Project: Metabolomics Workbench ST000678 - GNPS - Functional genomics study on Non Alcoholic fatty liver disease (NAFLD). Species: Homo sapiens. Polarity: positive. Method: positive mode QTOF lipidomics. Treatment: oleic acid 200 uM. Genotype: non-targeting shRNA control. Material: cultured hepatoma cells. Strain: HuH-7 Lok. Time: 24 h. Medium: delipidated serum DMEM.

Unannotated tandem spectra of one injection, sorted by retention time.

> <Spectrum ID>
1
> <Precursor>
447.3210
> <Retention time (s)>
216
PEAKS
59.0633 (1.000)
324.9531 (0.199)
365.1370 (0.053)
429.3469 (0.172)
//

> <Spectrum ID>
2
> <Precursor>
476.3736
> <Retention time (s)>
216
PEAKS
86.0700 (0.049)
88.1126 (0.267)
105.0328 (0.024)
133.0915 (0.021)
177.1144 (0.021)
179.0702 (0.109)
179.0796 (0.021)
198.1229 (0.022)
309.2744 (0.028)
310.1542 (0.037)
337.2675 (0.159)
393.2088 (0.047)
441.3014 (1.000)
459.2614 (0.039)
459.2769 (0.033)
459.2947 (0.118)
459.3265 (0.034)
//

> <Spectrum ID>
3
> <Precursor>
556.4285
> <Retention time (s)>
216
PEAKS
88.1103 (0.013)
133.0616 (0.018)
133.0811 (0.015)
133.0896 (0.006)
167.0649 (0.007)
177.0891 (0.193)
177.1095 (0.007)
221.1447 (0.008)
251.1003 (0.013)
269.1082 (0.009)
327.1972 (0.014)
371.2086 (0.120)
371.2389 (0.015)
409.2674 (0.016)
521.3840 (0.043)
539.2700 (0.012)
539.3913 (0.019)
539.4110 (0.012)
556.4290 (1.000)
//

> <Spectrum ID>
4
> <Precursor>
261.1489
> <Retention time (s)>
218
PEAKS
57.0728 (0.052)
74.1031 (0.039)
98.9759 (1.000)
99.9812 (0.122)
140.0012 (0.308)
141.0070 (0.136)
141.0446 (0.136)
142.0276 (0.109)
158.9934 (0.357)
159.0340 (0.183)
159.9991 (0.242)
160.0358 (0.464)
200.0189 (0.130)
201.0276 (0.423)
220.0233 (0.068)
226.1917 (0.069)
244.1061 (0.036)
//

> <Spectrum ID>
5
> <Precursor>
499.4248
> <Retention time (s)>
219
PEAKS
59.0623 (0.264)
221.0870 (0.006)
295.1920 (0.029)
301.1460 (0.015)
338.2428 (0.016)
345.9437 (0.032)
354.2970 (0.032)
373.9604 (0.027)
379.2386 (0.041)
381.2847 (0.036)
381.3040 (0.017)
413.2616 (0.035)
441.2744 (0.036)
441.3233 (0.009)
450.3247 (0.036)
464.3873 (0.037)
499.4213 (1.000)
//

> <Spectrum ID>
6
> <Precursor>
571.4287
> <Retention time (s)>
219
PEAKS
59.0610 (0.011)
89.0597 (0.025)
117.0947 (0.016)
133.0845 (0.039)
155.0973 (0.010)
177.1109 (0.022)
199.1241 (0.010)
221.1351 (0.017)
265.1599 (0.023)
301.1472 (0.013)
309.1801 (0.008)
353.2116 (0.010)
413.2558 (0.038)
413.2729 (0.029)
436.7775 (0.034)
446.0071 (0.010)
447.3943 (0.014)
491.4292 (0.008)
554.4157 (0.009)
554.4556 (0.009)
562.9166 (0.256)
571.4275 (1.000)
//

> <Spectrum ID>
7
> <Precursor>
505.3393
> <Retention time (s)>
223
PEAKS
59.0622 (0.111)
83.0882 (0.017)
89.0612 (0.126)
115.0821 (0.048)
133.0823 (0.142)
175.0990 (0.017)
177.1133 (0.051)
199.1284 (0.063)
221.1398 (0.028)
353.2143 (0.048)
362.2275 (0.107)
370.7289 (0.080)
385.3653 (0.012)
392.2883 (0.050)
415.2385 (0.026)
444.9798 (0.134)
459.2920 (0.027)
487.3479 (0.056)
487.3706 (0.028)
496.8771 (0.607)
503.3090 (0.071)
505.3418 (1.000)
//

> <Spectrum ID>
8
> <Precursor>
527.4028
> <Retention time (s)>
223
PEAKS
59.0614 (0.007)
89.0619 (0.051)
133.0855 (0.063)
155.0950 (0.014)
175.0906 (0.008)
177.1109 (0.032)
199.1242 (0.013)
221.1379 (0.022)
309.2002 (0.012)
341.3310 (0.012)
353.2223 (0.009)
384.2353 (0.043)
392.7459 (0.026)
467.3367 (0.009)
492.3892 (0.018)
503.3116 (0.019)
510.3602 (0.025)
518.8875 (0.325)
518.9314 (0.007)
520.3145 (0.016)
525.7199 (0.007)
527.4046 (1.000)
//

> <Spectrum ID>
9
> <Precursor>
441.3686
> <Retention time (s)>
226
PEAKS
59.0616 (0.065)
93.0724 (0.035)
132.1345 (0.026)
132.1446 (0.010)
206.9816 (0.039)
213.1715 (0.060)
245.1890 (0.057)
323.2215 (0.049)
381.2699 (0.071)
383.2954 (0.107)
383.3159 (0.036)
423.3389 (0.019)
423.3702 (0.206)
424.3947 (0.084)
441.3678 (1.000)
//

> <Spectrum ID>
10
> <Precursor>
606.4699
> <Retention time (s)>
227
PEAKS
59.0496 (0.022)
105.0407 (0.020)
233.1743 (0.039)
261.2308 (0.031)
262.2321 (0.021)
327.1254 (0.093)
328.1199 (0.093)
328.3292 (0.035)
483.3170 (0.113)
484.2943 (0.021)
484.3180 (0.118)
597.9671 (0.079)
606.4669 (1.000)
//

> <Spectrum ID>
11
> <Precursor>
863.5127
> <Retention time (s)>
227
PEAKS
59.0647 (0.116)
432.1530 (0.313)
510.2654 (0.340)
634.3346 (0.379)
657.3618 (0.386)
689.3775 (0.132)
773.9120 (0.559)
808.9740 (1.000)
822.9595 (0.720)
822.9888 (0.648)
838.5018 (0.436)
838.9495 (0.291)
839.0005 (0.291)
845.4847 (0.438)
845.5873 (0.146)
//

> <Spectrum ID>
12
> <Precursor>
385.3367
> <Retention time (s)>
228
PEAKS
59.0634 (0.047)
133.0995 (0.050)
135.1144 (0.042)
145.0992 (0.042)
147.1157 (0.053)
149.1311 (0.054)
159.1176 (0.107)
161.1305 (0.043)
185.1325 (0.067)
187.1500 (0.047)
193.1934 (0.031)
213.1614 (0.047)
219.2118 (0.035)
231.1771 (0.031)
241.1908 (0.028)
255.2077 (0.040)
273.2517 (0.044)
275.2769 (0.062)
285.2634 (0.031)
293.2825 (0.207)
367.3316 (1.000)
368.3473 (0.045)
//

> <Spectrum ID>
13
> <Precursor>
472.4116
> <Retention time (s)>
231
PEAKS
59.0619 (0.191)
88.1120 (0.067)
95.0845 (0.031)
102.1299 (0.127)
132.1442 (0.028)
185.0768 (0.044)
233.1568 (0.098)
301.1492 (0.042)
413.2623 (0.372)
414.2617 (0.178)
437.3615 (0.051)
454.4047 (0.069)
455.3297 (0.103)
472.4128 (1.000)
//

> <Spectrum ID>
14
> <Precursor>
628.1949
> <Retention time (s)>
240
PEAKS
73.0484 (0.021)
207.0334 (0.070)
223.0630 (0.202)
238.1532 (0.053)
241.0709 (0.029)
266.9998 (0.184)
281.0524 (0.178)
297.0790 (0.087)
339.0297 (0.021)
341.0185 (0.159)
355.0701 (0.786)
371.1015 (1.000)
429.0894 (0.116)
445.1213 (0.255)
593.1350 (0.034)
593.1580 (0.038)
611.1566 (0.028)
611.1771 (0.028)
611.3560 (0.029)
628.1927 (0.779)
//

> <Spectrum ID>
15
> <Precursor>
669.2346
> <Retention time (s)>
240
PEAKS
219.1737 (0.598)
272.1631 (0.117)
279.0945 (0.595)
279.1743 (0.074)
304.1933 (0.090)
318.1756 (0.109)
332.1758 (0.085)
332.1953 (0.112)
350.2003 (0.140)
364.1704 (0.107)
364.1972 (0.093)
378.1917 (1.000)
410.2186 (0.139)
413.2657 (0.289)
508.3078 (0.083)
508.3264 (0.121)
522.3254 (0.084)
522.3530 (0.252)
540.3156 (0.085)
596.3679 (0.185)
620.4566 (0.467)
652.4804 (0.313)
//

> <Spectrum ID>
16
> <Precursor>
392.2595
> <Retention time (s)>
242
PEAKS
57.0727 (0.043)
71.0877 (0.069)
113.1331 (0.039)
114.1363 (0.024)
121.0283 (0.032)
149.0230 (1.000)
150.0260 (0.727)
167.0338 (0.187)
168.0373 (0.113)
261.1496 (0.024)
262.1519 (0.043)
279.1594 (0.069)
280.1630 (0.111)
//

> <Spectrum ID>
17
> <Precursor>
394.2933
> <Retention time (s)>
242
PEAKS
57.0735 (0.038)
71.0877 (0.043)
72.0903 (0.033)
113.1327 (0.032)
114.1352 (0.022)
149.0230 (0.587)
150.0264 (0.860)
151.0281 (0.945)
152.0304 (0.351)
167.0323 (0.060)
168.0370 (0.093)
169.0376 (0.175)
170.0433 (0.065)
262.1539 (0.023)
263.1543 (0.026)
264.1540 (0.031)
280.1636 (0.020)
281.1644 (0.097)
282.1692 (0.095)
394.2919 (1.000)
//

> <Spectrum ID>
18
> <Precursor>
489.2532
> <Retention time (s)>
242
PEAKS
58.0696 (0.013)
97.0770 (0.014)
99.0933 (0.047)
160.9900 (0.050)
169.0926 (0.036)
187.0918 (0.009)
196.0670 (0.015)
204.9798 (0.151)
222.9868 (0.010)
246.9874 (0.019)
265.0001 (0.024)
273.1224 (0.067)
317.1066 (0.462)
335.1174 (0.011)
377.1310 (0.105)
489.2518 (1.000)
//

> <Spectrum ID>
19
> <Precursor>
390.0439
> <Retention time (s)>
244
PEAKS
71.0873 (0.061)
112.0487 (0.026)
113.1329 (0.050)
129.0523 (0.048)
149.0229 (1.000)
150.0281 (0.037)
167.0333 (0.476)
261.1480 (0.200)
279.1597 (0.320)
281.2571 (0.051)
311.2928 (0.232)
355.2975 (0.105)
372.3057 (0.035)
373.2213 (0.035)
373.3098 (0.152)
//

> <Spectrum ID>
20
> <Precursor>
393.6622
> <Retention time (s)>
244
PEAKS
57.0728 (0.033)
71.0875 (0.049)
72.0909 (0.021)
113.1328 (0.033)
114.1362 (0.024)
121.0285 (0.022)
149.0234 (1.000)
150.0267 (0.944)
151.0284 (0.586)
167.0337 (0.112)
168.0371 (0.120)
169.0387 (0.094)
262.1526 (0.021)
263.1547 (0.029)
280.1626 (0.079)
281.1651 (0.107)
//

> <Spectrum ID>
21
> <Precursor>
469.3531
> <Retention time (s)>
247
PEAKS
93.0703 (0.022)
121.0634 (0.022)
123.0800 (0.145)
139.0746 (0.040)
142.1589 (0.053)
143.1609 (0.021)
149.0599 (0.055)
167.0688 (0.194)
172.1699 (0.049)
173.1739 (0.028)
195.0648 (1.000)
213.0736 (0.057)
227.0907 (0.533)
284.1757 (0.020)
313.3199 (0.244)
314.3228 (0.448)
325.2013 (0.044)
339.2157 (0.202)
340.3039 (0.040)
437.3202 (0.022)
469.3540 (0.746)
//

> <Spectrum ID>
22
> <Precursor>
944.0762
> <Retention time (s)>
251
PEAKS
642.8329 (0.017)
667.8546 (0.016)
674.8593 (0.017)
681.8528 (0.019)
697.8722 (0.018)
704.8723 (0.017)
713.8836 (0.019)
723.9144 (0.018)
752.3969 (0.023)
775.4172 (0.025)
785.9598 (0.018)
798.4276 (0.022)
817.4720 (0.018)
824.4784 (0.023)
833.4857 (0.023)
847.4794 (0.048)
870.5022 (0.042)
873.5335 (0.017)
889.5529 (0.017)
905.5613 (0.057)
919.5555 (0.133)
944.0828 (1.000)
//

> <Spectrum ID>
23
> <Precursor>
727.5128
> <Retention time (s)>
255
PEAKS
59.0641 (0.026)
179.1079 (0.007)
335.1464 (0.012)
337.1480 (0.014)
337.2361 (0.008)
414.2517 (0.016)
415.2765 (0.007)
431.1438 (0.015)
449.3492 (0.037)
544.4602 (0.010)
598.3104 (0.018)
598.3332 (0.010)
605.3305 (0.024)
610.4188 (0.013)
610.4385 (0.009)
669.4893 (0.038)
669.5110 (0.012)
678.4252 (0.009)
678.4577 (0.012)
710.6088 (0.009)
725.1682 (0.009)
727.5052 (1.000)
//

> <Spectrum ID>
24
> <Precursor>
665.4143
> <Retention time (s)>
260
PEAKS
59.0637 (1.000)
119.0868 (0.804)
133.0629 (0.713)
133.0706 (0.149)
191.0746 (0.134)
206.0978 (0.185)
235.1562 (0.148)
237.1670 (0.670)
279.1321 (0.162)
307.1216 (0.452)
413.2067 (0.131)
413.2613 (0.262)
429.1965 (0.245)
491.3569 (0.143)
526.3159 (0.888)
526.3478 (0.148)
545.2661 (0.226)
547.3477 (0.226)
588.3618 (0.235)
621.2357 (0.241)
648.4477 (0.548)
648.4742 (0.246)
//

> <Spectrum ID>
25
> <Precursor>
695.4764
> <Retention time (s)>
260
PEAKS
59.0621 (0.014)
163.1101 (0.018)
184.0730 (0.022)
203.1457 (0.020)
219.1738 (0.546)
566.3206 (0.012)
580.5393 (0.207)
622.3722 (0.012)
622.4028 (0.039)
635.2323 (0.013)
639.3120 (0.015)
678.4255 (0.025)
695.4765 (1.000)
//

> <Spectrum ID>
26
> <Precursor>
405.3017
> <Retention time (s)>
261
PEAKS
57.0712 (0.010)
71.0878 (0.101)
113.1325 (0.051)
127.1467 (0.073)
149.0213 (0.398)
167.0320 (0.051)
167.0428 (0.027)
239.1479 (0.011)
261.1599 (0.066)
275.1653 (0.034)
279.1581 (0.204)
322.1591 (0.012)
326.8884 (0.037)
387.3013 (0.040)
405.3078 (1.000)
//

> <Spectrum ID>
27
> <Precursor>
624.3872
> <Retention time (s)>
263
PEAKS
105.0309 (0.030)
223.0969 (0.043)
263.2388 (0.058)
327.1220 (0.542)
328.2333 (0.026)
339.2352 (0.026)
345.1324 (0.042)
485.3261 (1.000)
494.3073 (0.048)
589.3535 (0.307)
589.3821 (0.029)
589.4589 (0.035)
607.2848 (0.079)
607.3670 (0.255)
624.3891 (0.447)
//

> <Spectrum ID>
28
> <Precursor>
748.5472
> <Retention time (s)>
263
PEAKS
184.0730 (0.177)
730.5352 (0.236)
731.3971 (0.006)
748.5480 (1.000)
//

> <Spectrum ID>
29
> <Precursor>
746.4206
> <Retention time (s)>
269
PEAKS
105.0332 (0.023)
184.0726 (0.265)
219.1730 (0.015)
245.2283 (0.016)
263.2372 (0.045)
327.1237 (0.126)
391.2851 (0.027)
392.2910 (0.025)
431.1495 (0.526)
449.1582 (0.031)
465.2289 (0.076)
481.2241 (0.105)
485.3244 (0.031)
589.3525 (0.619)
607.3635 (0.653)
711.3913 (0.037)
728.5234 (0.350)
729.4014 (0.183)
746.4291 (1.000)
//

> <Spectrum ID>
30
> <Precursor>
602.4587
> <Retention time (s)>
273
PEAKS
177.1252 (0.160)
205.1213 (0.191)
223.1333 (0.111)
233.1174 (0.105)
237.1403 (0.069)
251.1176 (0.107)
251.1305 (0.086)
265.1397 (0.375)
275.2349 (0.120)
279.1313 (0.109)
283.1546 (0.203)
297.1182 (0.053)
297.1377 (0.095)
311.1483 (1.000)
343.1841 (0.191)
363.2534 (0.092)
395.2820 (0.068)
416.2540 (0.056)
441.2807 (0.238)
455.3038 (0.586)
553.4039 (0.310)
585.4326 (0.698)
//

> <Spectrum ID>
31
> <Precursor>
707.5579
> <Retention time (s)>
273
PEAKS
154.1653 (0.022)
168.1361 (0.027)
184.0747 (0.017)
219.1777 (0.037)
311.2601 (0.012)
312.2713 (0.025)
317.1065 (0.021)
339.2962 (0.013)
340.2875 (0.013)
356.2851 (0.022)
411.3759 (0.019)
429.2395 (0.196)
478.3924 (0.041)
523.4105 (0.156)
548.4704 (0.027)
548.4938 (0.035)
560.3226 (0.025)
595.3436 (0.011)
649.5200 (0.047)
658.4461 (0.024)
689.5018 (0.030)
707.5486 (1.000)
//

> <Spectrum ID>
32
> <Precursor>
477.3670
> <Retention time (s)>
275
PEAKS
59.0626 (0.108)
213.1709 (0.026)
215.1411 (0.082)
223.0506 (0.123)
243.1743 (0.031)
271.2059 (0.171)
279.1138 (0.212)
305.0320 (0.127)
335.1765 (0.496)
361.0970 (0.294)
417.1580 (1.000)
477.3691 (0.368)
//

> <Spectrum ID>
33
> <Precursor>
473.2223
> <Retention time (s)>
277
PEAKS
147.0201 (0.089)
147.1163 (0.028)
165.0306 (0.036)
210.9909 (0.023)
229.0026 (0.036)
305.0327 (0.043)
361.0978 (0.101)
361.1950 (0.052)
417.1583 (1.000)
417.2526 (0.023)
473.2211 (0.562)
//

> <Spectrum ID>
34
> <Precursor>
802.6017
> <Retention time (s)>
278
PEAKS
184.0722 (0.494)
405.2339 (0.149)
412.4110 (0.150)
419.2055 (0.401)
433.2227 (0.300)
451.2310 (0.249)
465.2160 (0.441)
465.2488 (0.152)
483.2609 (0.279)
497.2342 (0.196)
511.2528 (0.931)
563.3596 (0.279)
595.3810 (0.247)
609.3582 (0.188)
627.4077 (0.194)
641.3899 (0.171)
655.4036 (0.709)
661.4785 (0.141)
725.5193 (0.141)
753.5128 (0.606)
784.5812 (1.000)
785.5384 (0.297)
//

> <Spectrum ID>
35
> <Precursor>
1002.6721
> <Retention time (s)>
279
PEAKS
573.3055 (0.019)
587.2799 (0.023)
601.2967 (0.028)
619.3132 (0.040)
633.3268 (0.028)
637.3255 (0.017)
651.3416 (0.018)
665.3203 (0.055)
683.3711 (0.023)
711.3627 (0.108)
731.4277 (0.016)
781.4789 (0.016)
795.4993 (0.024)
809.4648 (0.046)
827.5181 (0.033)
855.5131 (0.059)
861.5620 (0.019)
925.6355 (0.017)
953.6012 (0.028)
953.6287 (0.043)
985.6599 (0.015)
1002.6710 (1.000)
//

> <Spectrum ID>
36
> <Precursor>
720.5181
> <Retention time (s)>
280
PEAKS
99.0904 (0.007)
100.1125 (0.043)
184.0722 (0.154)
301.1451 (0.008)
441.2887 (0.012)
442.3014 (0.007)
478.3289 (0.008)
561.4927 (0.015)
579.4832 (0.011)
579.5095 (0.009)
605.5290 (0.007)
621.3165 (0.055)
662.5397 (0.006)
685.4338 (0.007)
703.4859 (0.008)
718.2031 (0.006)
720.5169 (1.000)
//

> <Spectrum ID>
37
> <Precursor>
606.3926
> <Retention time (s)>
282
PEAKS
105.0363 (0.047)
333.1356 (0.645)
383.2023 (0.030)
399.3159 (0.030)
467.3377 (1.000)
589.3728 (0.915)
//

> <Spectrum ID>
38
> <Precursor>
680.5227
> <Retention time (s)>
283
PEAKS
59.0626 (0.435)
60.0635 (0.057)
60.0823 (0.020)
184.0725 (0.135)
223.0507 (0.022)
271.2052 (0.021)
279.1123 (0.027)
335.1736 (0.037)
453.1216 (0.040)
509.1849 (0.190)
565.2412 (0.190)
621.3088 (1.000)
622.3132 (0.057)
678.2019 (0.052)
680.5247 (0.141)
//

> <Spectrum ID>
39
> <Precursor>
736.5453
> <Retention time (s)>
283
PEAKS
116.1433 (0.049)
125.0015 (0.006)
184.0726 (0.122)
185.0742 (0.008)
283.2248 (0.011)
311.2571 (0.012)
313.2646 (0.007)
339.2867 (0.017)
464.3170 (0.006)
496.3399 (0.030)
510.3676 (0.009)
577.4953 (0.006)
595.5183 (0.010)
621.3232 (0.007)
621.3552 (0.007)
622.3029 (0.015)
623.3114 (0.021)
643.3043 (0.006)
683.4421 (0.007)
719.4698 (0.012)
734.2181 (0.006)
736.5427 (1.000)
//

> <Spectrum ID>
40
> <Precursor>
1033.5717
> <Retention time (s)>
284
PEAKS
412.4136 (0.046)
413.2649 (0.397)
413.4186 (0.034)
643.2897 (0.735)
1033.5684 (1.000)
//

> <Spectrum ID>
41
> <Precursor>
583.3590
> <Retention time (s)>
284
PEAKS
105.0338 (0.060)
129.0514 (0.037)
147.0636 (0.030)
279.1159 (0.068)
327.1195 (0.497)
413.3180 (0.025)
414.3302 (0.143)
431.3226 (0.026)
432.3414 (0.058)
461.3247 (1.000)
510.1782 (0.076)
565.3557 (0.328)
566.2526 (0.314)
566.4048 (0.117)
566.4320 (0.044)
583.3639 (0.401)
//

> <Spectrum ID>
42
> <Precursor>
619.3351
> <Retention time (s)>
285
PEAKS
196.1714 (0.094)
478.4256 (1.000)
619.3358 (0.044)
//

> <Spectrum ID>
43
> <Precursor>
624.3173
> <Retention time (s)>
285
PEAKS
223.0532 (0.016)
224.0545 (0.014)
225.0565 (0.013)
272.2098 (0.015)
279.1159 (0.015)
280.1166 (0.016)
281.1245 (0.017)
336.1789 (0.021)
337.1800 (0.017)
338.1863 (0.014)
435.1643 (0.010)
436.1905 (0.010)
455.1304 (0.032)
456.1269 (0.024)
456.1451 (0.010)
467.3598 (0.010)
510.1842 (0.021)
511.1949 (0.114)
512.1935 (0.137)
567.2544 (0.049)
568.2609 (0.116)
624.3201 (1.000)
//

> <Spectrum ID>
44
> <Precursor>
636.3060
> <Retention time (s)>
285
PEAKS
184.0699 (1.000)
321.1626 (0.040)
495.4167 (0.149)
495.4416 (0.828)
619.2916 (0.278)
619.3162 (0.333)
621.3013 (0.668)
621.3438 (0.167)
636.3081 (0.254)
//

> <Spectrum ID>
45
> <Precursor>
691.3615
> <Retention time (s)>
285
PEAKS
69.0457 (0.007)
71.0621 (0.144)
184.0728 (0.086)
301.1411 (0.066)
413.2672 (0.201)
691.3649 (1.000)
//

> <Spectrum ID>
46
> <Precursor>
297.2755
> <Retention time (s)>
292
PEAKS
121.0263 (0.044)
122.0321 (0.035)
149.0224 (1.000)
150.0269 (0.980)
196.1411 (0.023)
205.0821 (0.059)
206.0923 (0.286)
255.1488 (0.026)
265.2488 (0.022)
280.1610 (0.313)
//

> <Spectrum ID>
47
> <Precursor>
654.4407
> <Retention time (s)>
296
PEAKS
269.2260 (0.017)
294.1818 (0.082)
294.2033 (0.032)
361.2737 (0.290)
484.2942 (0.053)
513.4315 (0.094)
525.1693 (0.068)
525.1972 (0.049)
581.2117 (0.019)
581.2394 (0.193)
581.2648 (0.084)
623.3223 (0.020)
636.4489 (0.077)
637.3064 (0.733)
654.4474 (1.000)
//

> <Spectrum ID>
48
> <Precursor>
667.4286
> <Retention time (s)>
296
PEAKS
59.0643 (0.176)
184.0756 (0.024)
185.0791 (0.024)
216.1484 (0.020)
429.0894 (0.037)
509.1820 (0.040)
510.1712 (0.030)
510.1874 (0.030)
566.2501 (0.063)
566.2730 (0.032)
621.2943 (0.055)
622.3152 (0.974)
626.3139 (0.064)
667.4333 (1.000)
//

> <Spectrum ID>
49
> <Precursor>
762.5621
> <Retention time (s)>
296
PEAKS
184.0736 (0.098)
285.2395 (0.009)
309.2427 (0.317)
311.2556 (0.013)
337.2775 (0.023)
339.2889 (0.384)
363.2947 (0.008)
573.4745 (0.012)
603.5251 (0.014)
621.5149 (0.012)
621.5482 (0.018)
704.5313 (0.010)
709.4838 (0.020)
727.4896 (0.082)
744.5504 (0.016)
745.5024 (0.182)
762.5579 (1.000)
//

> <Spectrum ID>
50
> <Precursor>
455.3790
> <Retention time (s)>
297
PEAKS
59.0630 (0.176)
123.1173 (0.023)
171.0015 (0.027)
175.0170 (0.034)
301.1395 (0.107)
312.1523 (0.063)
315.1590 (0.041)
413.2662 (0.168)
414.2714 (1.000)
438.3478 (0.043)
438.4319 (0.146)
455.3783 (0.472)
//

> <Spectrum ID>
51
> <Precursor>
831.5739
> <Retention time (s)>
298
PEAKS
59.0621 (0.010)
184.0667 (0.011)
184.0774 (0.028)
219.1724 (0.041)
413.2688 (0.464)
441.2971 (0.412)
614.3261 (0.024)
621.3162 (0.016)
697.5352 (0.017)
702.3747 (0.034)
714.4937 (0.017)
744.5128 (0.035)
749.4949 (0.027)
773.5335 (0.041)
773.5597 (0.059)
796.5566 (0.046)
813.5302 (0.083)
831.5673 (1.000)
//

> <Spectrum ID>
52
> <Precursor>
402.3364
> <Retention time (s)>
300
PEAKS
95.0848 (0.028)
107.0869 (0.044)
121.1003 (0.079)
131.0845 (0.098)
145.0953 (0.172)
147.1187 (0.035)
156.9608 (0.036)
157.0996 (0.054)
159.1116 (0.054)
161.1240 (0.036)
163.1621 (0.073)
171.1136 (0.037)
173.1279 (0.056)
201.1688 (0.162)
203.1746 (0.041)
367.3099 (0.110)
384.4178 (0.084)
385.2566 (0.168)
385.3030 (0.225)
385.3193 (0.247)
385.3505 (0.211)
402.3422 (1.000)
//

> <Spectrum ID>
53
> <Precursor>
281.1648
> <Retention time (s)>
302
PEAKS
65.0383 (0.026)
121.0287 (0.062)
122.0355 (0.035)
123.0335 (0.048)
149.0225 (0.680)
150.0267 (1.000)
151.0284 (0.995)
197.0968 (0.035)
205.0856 (0.080)
206.0882 (0.100)
207.0928 (0.216)
239.1526 (0.022)
281.1651 (0.272)
//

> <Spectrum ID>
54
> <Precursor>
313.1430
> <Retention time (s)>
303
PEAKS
59.0614 (0.035)
65.0397 (0.062)
82.0640 (0.028)
91.0544 (0.643)
121.0259 (0.042)
123.0842 (0.034)
149.0223 (1.000)
170.1147 (0.050)
205.0843 (0.369)
239.0789 (0.035)
281.2469 (0.058)
295.2039 (0.053)
296.2203 (0.039)
313.1396 (0.292)
//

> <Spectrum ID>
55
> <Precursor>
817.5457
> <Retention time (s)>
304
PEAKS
163.1120 (0.046)
184.0739 (0.016)
219.1739 (0.158)
346.1718 (0.023)
364.1871 (0.053)
452.2237 (0.010)
470.2271 (0.084)
503.2909 (0.011)
505.2373 (0.018)
514.4616 (0.014)
526.2899 (0.089)
576.2665 (0.039)
632.3364 (0.107)
688.3944 (0.447)
697.5305 (0.016)
713.5074 (0.015)
744.4613 (0.214)
757.5341 (0.019)
783.5638 (0.011)
800.5212 (0.102)
817.5498 (1.000)
//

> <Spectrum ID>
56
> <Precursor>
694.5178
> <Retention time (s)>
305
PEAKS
184.0732 (0.024)
256.2364 (0.006)
280.2628 (0.016)
448.7792 (0.021)
474.4691 (0.036)
492.4829 (0.046)
579.5333 (0.136)
613.4414 (0.007)
624.3989 (0.008)
628.4076 (0.008)
635.4371 (0.009)
654.3986 (0.009)
654.4258 (0.006)
664.9819 (0.048)
677.5231 (0.006)
694.5140 (1.000)
//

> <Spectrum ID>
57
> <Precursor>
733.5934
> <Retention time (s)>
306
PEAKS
184.0730 (0.245)
675.5439 (1.000)
733.5897 (0.273)
//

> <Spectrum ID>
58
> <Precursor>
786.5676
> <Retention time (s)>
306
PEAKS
184.0725 (0.148)
603.4903 (0.016)
645.5245 (0.033)
701.5048 (0.020)
727.4781 (0.022)
728.5231 (0.802)
768.5385 (0.017)
768.5651 (0.033)
769.5001 (0.017)
786.5681 (1.000)
//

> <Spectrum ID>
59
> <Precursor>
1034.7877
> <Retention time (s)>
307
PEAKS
413.2608 (0.025)
514.4680 (0.038)
638.4568 (0.209)
644.2915 (0.021)
695.2779 (0.022)
697.5267 (1.000)
698.5166 (0.081)
698.5456 (0.050)
700.4718 (0.022)
1034.7744 (0.527)
//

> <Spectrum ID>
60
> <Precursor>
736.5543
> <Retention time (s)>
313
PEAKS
184.0724 (0.194)
678.5079 (1.000)
736.5502 (0.617)
//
